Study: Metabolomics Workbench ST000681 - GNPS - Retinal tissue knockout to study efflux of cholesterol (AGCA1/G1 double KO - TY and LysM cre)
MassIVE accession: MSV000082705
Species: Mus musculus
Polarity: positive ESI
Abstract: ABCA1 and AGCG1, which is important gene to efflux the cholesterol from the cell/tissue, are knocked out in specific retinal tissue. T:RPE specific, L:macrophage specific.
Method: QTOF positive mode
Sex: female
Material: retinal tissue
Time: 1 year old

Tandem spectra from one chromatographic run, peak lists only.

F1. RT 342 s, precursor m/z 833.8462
m/z,intensité
184.0722,430
185.0737,124
219.1729,547
599.5050,113
649.5148,118
718.5310,134
718.5880,432
778.5347,249
783.5558,1000
784.5566,841

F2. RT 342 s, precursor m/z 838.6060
m/z,intensité
695.5038,110
696.5070,196
697.5084,1000
780.5541,133
833.5815,62

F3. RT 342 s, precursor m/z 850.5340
m/z,intensité
695.5030,99
696.5081,121
697.5109,1000
780.5507,50
792.5554,46
838.5318,300

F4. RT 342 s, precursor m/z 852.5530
m/z,intensité
184.0724,50
669.4828,58
695.4993,166
696.5018,122
697.5100,1000
792.5547,131
793.4824,63
838.5256,334
850.5665,232
852.5519,643

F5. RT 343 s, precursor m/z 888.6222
m/z,intensité
184.0723,93
697.5067,107
703.5570,54
717.4830,186
815.4597,76
830.5682,470
838.5250,41
852.5512,145
858.5046,1000

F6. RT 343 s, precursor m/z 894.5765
m/z,intensité
184.0726,145
695.5003,99
703.5599,105
717.4814,152
830.5701,1000
836.5264,117
852.5558,118
858.5048,897
888.6054,292
894.5754,182

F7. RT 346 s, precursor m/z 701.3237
m/z,intensité
184.0721,1000
219.8573,78
549.3937,69
550.4305,82
684.4818,46

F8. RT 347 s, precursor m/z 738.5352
m/z,intensité
311.2586,100
542.4922,89
597.4888,1000
666.4860,145
725.5590,356

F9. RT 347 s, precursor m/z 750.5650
m/z,intensité
184.0723,192
311.2588,97
578.5231,217
597.4905,1000
725.5597,48
738.5109,756
750.5651,809

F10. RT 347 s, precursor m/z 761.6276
m/z,intensité
184.0731,335
578.5244,83
597.4907,78
703.5772,1000
738.5107,84
750.5665,247
761.6252,189

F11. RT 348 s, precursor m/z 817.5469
m/z,intensité
179.1061,56
184.0727,171
219.1733,302
703.5782,1000
744.4621,68
750.5693,73
761.6225,158
817.5475,502

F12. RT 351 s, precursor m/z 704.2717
m/z,intensité
184.0730,1000
185.0760,261
577.5221,271
686.5674,63
698.5195,44
702.3309,43

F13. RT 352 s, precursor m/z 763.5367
m/z,intensité
184.0734,382
185.0762,42
578.5226,227
622.4909,310
704.5791,87
730.5760,1000

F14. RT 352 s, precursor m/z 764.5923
m/z,intensité
184.0733,180
578.5238,107
579.5292,44
622.4930,145
623.4988,63
706.5389,1000
730.5783,175

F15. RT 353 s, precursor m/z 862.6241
m/z,intensité
184.0729,84
520.5054,56
677.5516,546
844.6148,55
858.5921,1000

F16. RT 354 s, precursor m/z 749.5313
m/z,intensité
184.0738,607
359.2615,93
388.2669,49
577.5169,193
711.5817,43
729.5890,1000
746.5383,459

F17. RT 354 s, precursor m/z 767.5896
m/z,intensité
184.0744,256
359.2576,47
577.5195,499
578.5229,1000
605.4963,43
729.5925,683
746.5325,307
749.5876,80
750.5410,69

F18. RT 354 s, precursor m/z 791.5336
m/z,intensité
184.0731,176
370.3546,78
577.5187,322
578.5259,1000
650.5164,110
729.5889,452
733.5624,169
746.5165,132
746.5620,80
767.5587,202

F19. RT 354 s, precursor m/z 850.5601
m/z,intensité
184.0734,353
577.5190,287
578.5213,1000
650.5176,235
651.5338,475
729.5914,335
733.5576,335
746.5330,164
767.5593,265
791.5569,935

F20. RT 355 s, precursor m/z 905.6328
m/z,intensité
341.3067,59
627.5372,463
628.5396,1000
887.5660,48
888.5704,237

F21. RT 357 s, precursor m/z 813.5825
m/z,intensité
341.3053,69
342.3087,63
627.5353,136
628.5369,1000
732.5549,49

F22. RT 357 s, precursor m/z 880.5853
m/z,intensité
184.0733,152
341.3058,45
342.3085,44
627.5319,68
628.5387,565
695.5024,73
813.5486,224
880.5829,1000

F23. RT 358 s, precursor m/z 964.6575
m/z,intensité
184.0732,214
906.6029,619
907.6063,1000
964.6537,166

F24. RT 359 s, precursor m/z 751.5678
m/z,intensité
336.2327,203
361.2752,446
555.4749,63
568.5151,53
679.4438,52
692.5035,140
696.4977,1000
751.5716,545

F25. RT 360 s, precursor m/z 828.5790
m/z,intensité
623.5005,105
645.4847,875
769.4778,1000
822.6024,210
825.9094,45

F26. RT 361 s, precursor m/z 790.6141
m/z,intensité
184.0732,219
369.3521,42
565.5197,85
571.4688,109
604.5394,49
605.5417,293
649.5184,369
695.4644,136
732.5552,1000
754.5379,980

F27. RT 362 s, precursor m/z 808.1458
m/z,intensité
124.9997,42
184.0729,1000
185.0756,251
186.0772,74
806.5730,42

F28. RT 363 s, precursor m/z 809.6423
m/z,intensité
184.0733,1000
185.0761,435
186.0777,296
806.9985,81
807.5751,47

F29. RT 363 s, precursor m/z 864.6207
m/z,intensité
184.0737,114
723.5356,1000
806.5718,863
809.5837,70

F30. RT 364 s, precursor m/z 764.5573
m/z,intensité
184.0731,389
339.2900,62
579.5308,72
623.5034,1000
705.5912,586

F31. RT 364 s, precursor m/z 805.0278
m/z,intensité
184.0725,122
623.5043,601
705.5892,48
764.5488,1000

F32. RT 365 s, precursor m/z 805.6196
m/z,intensité
184.0727,467
621.4847,46
622.4904,120
623.5034,497
705.5931,42
718.5971,42
745.4782,40
746.4811,132
764.5497,1000
782.5708,85

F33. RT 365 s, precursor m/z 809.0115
m/z,intensité
184.0732,1000
185.0761,287
186.0772,154
764.5505,63
805.5558,196
806.5720,309

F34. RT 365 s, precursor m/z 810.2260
m/z,intensité
184.0732,540
185.0769,189
186.0779,142
625.5188,115
808.5779,1000

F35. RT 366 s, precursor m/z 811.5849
m/z,intensité
184.0737,288
185.0758,123
186.0783,122
187.0830,33
625.5165,170
626.5227,127
627.5317,42
808.5769,384
809.5777,693
811.5877,1000

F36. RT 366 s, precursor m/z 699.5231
m/z,intensité
119.0856,195
120.0882,41
547.3989,46
681.4760,1000
682.4768,448

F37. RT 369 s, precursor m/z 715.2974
m/z,intensité
184.0730,85
252.2679,60
264.2694,648
282.2792,69
502.5002,164
520.5117,575
538.5219,74
682.5623,1000
683.4832,115
700.5768,498

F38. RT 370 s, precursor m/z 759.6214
m/z,intensité
124.9995,70
184.0724,1000
184.9602,55
185.0746,382
757.1566,156

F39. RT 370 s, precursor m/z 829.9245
m/z,intensité
124.9995,40
184.0730,918
185.0759,229
759.5759,1000

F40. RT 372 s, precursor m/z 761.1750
m/z,intensité
184.0735,794
185.0760,283
186.0776,200
690.5372,42
721.5605,1000
756.5655,112

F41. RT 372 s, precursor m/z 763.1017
m/z,intensité
184.0731,196
185.0763,71
186.0783,53
721.5561,134
760.5773,91
761.5803,1000

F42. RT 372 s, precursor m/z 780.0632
m/z,intensité
184.0738,91
385.2734,347
388.2629,143
597.4866,196
631.5118,118
651.5358,770
721.4758,309
761.5800,462
763.5589,205
772.5328,1000

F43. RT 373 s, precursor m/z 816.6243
m/z,intensité
184.0739,215
631.5568,98
675.5364,86
758.5721,1000
785.5896,448
816.6132,302

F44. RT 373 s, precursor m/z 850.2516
m/z,intensité
184.0733,128
631.5580,109
665.5533,86
675.5331,98
758.5736,1000
785.5945,74
816.5976,306
850.2518,57

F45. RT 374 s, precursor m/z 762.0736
m/z,intensité
184.0729,165
185.0756,42
577.5191,49
623.5045,1000

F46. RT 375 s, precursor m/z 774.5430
m/z,intensité
579.5337,72
623.5035,1000
633.5228,151
774.5460,222

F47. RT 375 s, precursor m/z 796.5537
m/z,intensité
184.0723,177
338.3043,66
361.2746,277
623.5012,297
633.5231,50
720.5507,78
774.5462,82
778.5150,62
778.5941,1000
796.5591,803

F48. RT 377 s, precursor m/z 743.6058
m/z,intensité
184.0734,75
313.2743,217
599.5048,1000
600.5076,41
602.5145,161
740.5270,82
743.5971,169

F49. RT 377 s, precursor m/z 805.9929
m/z,intensité
184.0730,526
649.5195,260
650.5228,214
651.5270,179
652.5308,1000
793.5530,894

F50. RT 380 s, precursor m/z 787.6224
m/z,intensité
184.0733,457
185.0764,176
186.0779,126
327.2904,44
579.5359,1000

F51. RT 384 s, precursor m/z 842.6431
m/z,intensité
184.0733,111
655.5631,50
656.5693,71
657.5736,413
701.5507,124
784.5869,1000

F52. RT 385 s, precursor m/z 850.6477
m/z,intensité
184.0724,140
626.5227,106
655.5676,79
656.5685,107
657.5712,668
665.5519,87
701.5497,216
784.5836,1000
792.5939,387
842.5760,769

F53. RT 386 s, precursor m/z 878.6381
m/z,intensité
184.0726,678
626.5229,268
651.5301,150
657.5721,285
665.5516,348
735.5768,462
784.5842,539
792.5927,878
842.5824,519
850.5888,1000

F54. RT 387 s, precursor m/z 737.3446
m/z,intensité
184.0731,1000
185.0761,265
186.0775,210
734.5740,173

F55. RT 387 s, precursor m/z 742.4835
m/z,intensité
184.0733,517
185.0768,69
186.0775,55
601.5200,1000
737.5826,716

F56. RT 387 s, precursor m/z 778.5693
m/z,intensité
184.0734,139
579.5361,516
625.5216,406
637.5200,1000
766.5708,414
772.5082,57
772.5883,671

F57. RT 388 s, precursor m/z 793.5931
m/z,intensité
184.0736,252
579.5378,286
625.5204,99
637.5225,617
652.5413,268
735.5770,739
766.5636,127
772.5866,216
778.5438,435
793.5923,1000

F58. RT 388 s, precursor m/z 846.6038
m/z,intensité
675.5377,1000
735.5728,80
793.5956,106
816.5592,656
846.6092,52

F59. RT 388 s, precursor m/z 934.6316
m/z,intensité
184.0730,172
675.5359,156
681.5818,83
725.5533,547
735.5768,28
816.5579,127
866.5689,617
934.6336,1000

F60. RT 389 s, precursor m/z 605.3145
m/z,intensité
117.0087,133
403.2394,32
575.3042,203
575.3382,86
605.3135,1000
